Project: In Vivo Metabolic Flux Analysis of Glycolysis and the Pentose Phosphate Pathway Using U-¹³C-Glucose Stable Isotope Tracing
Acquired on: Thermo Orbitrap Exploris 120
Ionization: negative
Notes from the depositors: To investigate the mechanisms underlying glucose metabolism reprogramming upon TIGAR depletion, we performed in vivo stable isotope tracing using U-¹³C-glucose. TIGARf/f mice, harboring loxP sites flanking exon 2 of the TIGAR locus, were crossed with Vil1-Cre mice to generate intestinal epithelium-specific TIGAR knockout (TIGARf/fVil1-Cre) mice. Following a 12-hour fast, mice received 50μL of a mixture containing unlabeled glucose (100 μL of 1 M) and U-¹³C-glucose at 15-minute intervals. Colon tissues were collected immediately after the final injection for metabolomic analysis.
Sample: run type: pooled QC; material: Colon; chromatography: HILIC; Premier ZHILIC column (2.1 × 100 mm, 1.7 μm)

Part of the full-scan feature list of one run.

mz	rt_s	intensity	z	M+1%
96.0203	368	2.2e5	-	-
135.0423	368	2.0e5	-	-
132.0302	368	9.9e4	1	10
154.9751	368	9.0e4	-	-
124.0073	368	4.4e4	-	-
145.0391	368	2.5e4	-	-
134.0232	368	2.1e4	-	-
88.0404	369	2.4e5	-	-
133.0089	369	7.6e4	-	-
92.0128	369	7.5e4	1	11
118.9269	369	5.4e4	-	-
123.9021	369	2.2e4	-	-
112.9859	369	9.1e4	-	-
114.9346	369	8.3e4	-	-
101.0608	369	6.5e4	-	-
112.9992	369	5.2e4	-	-
114.9994	369	3.3e4	-	-
133.0265	369	3.0e4	-	-
135.8947	370	7.4e4	1	8
98.9490	370	6.2e4	-	-
122.0345	370	3.3e4	-	-
126.9050	370	2.9e4	-	-
114.9341	370	1.0e5	-	-
100.9336	370	5.7e4	-	-
132.9002	370	3.7e4	-	-
113.0356	370	2.2e4	-	-
136.8916	371	2.0e5	-	-
80.0016	371	1.7e5	-	-
78.9188	371	4.2e4	-	-
98.0248	371	3.3e4	-	-
117.9287	371	2.3e5	1	8
96.0203	371	1.9e5	-	-
126.0308	371	5.1e4	-	-
80.9168	371	4.7e4	-	-
88.9880	372	4.9e4	-	-
154.9473	372	2.5e4	-	-
73.0295	372	1.8e5	-	-
104.0128	372	1.0e5	-	-
76.9700	372	4.6e4	-	-
111.0106	372	3.9e4	-	-
85.0294	373	2.3e5	-	-
80.0016	373	1.7e5	-	-
75.0087	373	4.7e4	-	-
129.0193	373	1.4e5	-	-
101.0608	373	6.7e4	-	-
98.9490	373	5.7e4	-	-
75.0087	374	4.7e4	-	-
111.0201	375	6.4e4	-	-
100.9880	375	3.8e4	-	-
85.0043	376	2.5e5	-	-
111.0198	376	7.5e4	-	-
98.9559	376	2.4e4	-	-
99.9257	376	8.6e4	-	-
143.9155	376	5.7e4	-	-
112.9856	377	8.9e4	-	-
114.0560	377	5.9e4	-	-
115.9207	377	4.8e4	-	-
140.9649	377	3.1e4	-	-
103.0400	377	1.9e4	-	-
100.9336	378	6.1e4	-	-
92.0129	378	4.6e4	-	-
96.9696	379	2.6e5	-	-
121.0155	379	1.2e5	-	-
75.0087	379	4.6e4	-	-
122.0346	380	2.7e4	-	-
96.0203	380	1.6e5	-	-
98.0247	380	3.5e4	-	-
148.9645	381	1.3e5	1	4
130.0873	381	1.2e5	-	-
121.0156	381	1.2e5	-	-
84.9906	381	1.1e5	-	-
156.9363	381	6.0e4	-	-
92.0128	381	5.2e4	-	-
126.0308	381	4.3e4	-	-
103.0176	381	1.9e4	-	-
85.0295	381	2.2e5	-	-
135.0424	381	1.5e5	-	-
80.0016	381	1.4e5	-	-
98.9490	381	5.7e4	-	-
147.0298	381	1.4e5	-	-
133.0078	381	3.5e4	-	-
73.0295	382	1.9e5	-	-
129.0193	382	1.3e5	-	-
157.0142	382	5.9e4	-	-
116.0070	382	8.8e4	-	-
118.9269	382	5.3e4	-	-
98.9490	382	5.2e4	-	-
134.0176	383	2.3e5	-	-
74.0247	383	9.6e4	-	-
109.0156	383	7.5e4	-	-
133.0078	383	3.7e4	-	-
133.0089	383	3.2e4	-	-
96.0203	383	1.6e5	-	-
136.8916	383	1.5e5	-	-
135.0423	383	1.5e5	-	-
114.9341	383	1.0e5	-	-
114.0560	383	6.1e4	-	-
147.0298	384	1.4e5	-	-
111.0120	384	3.1e4	-	-
112.9856	384	9.2e4	-	-
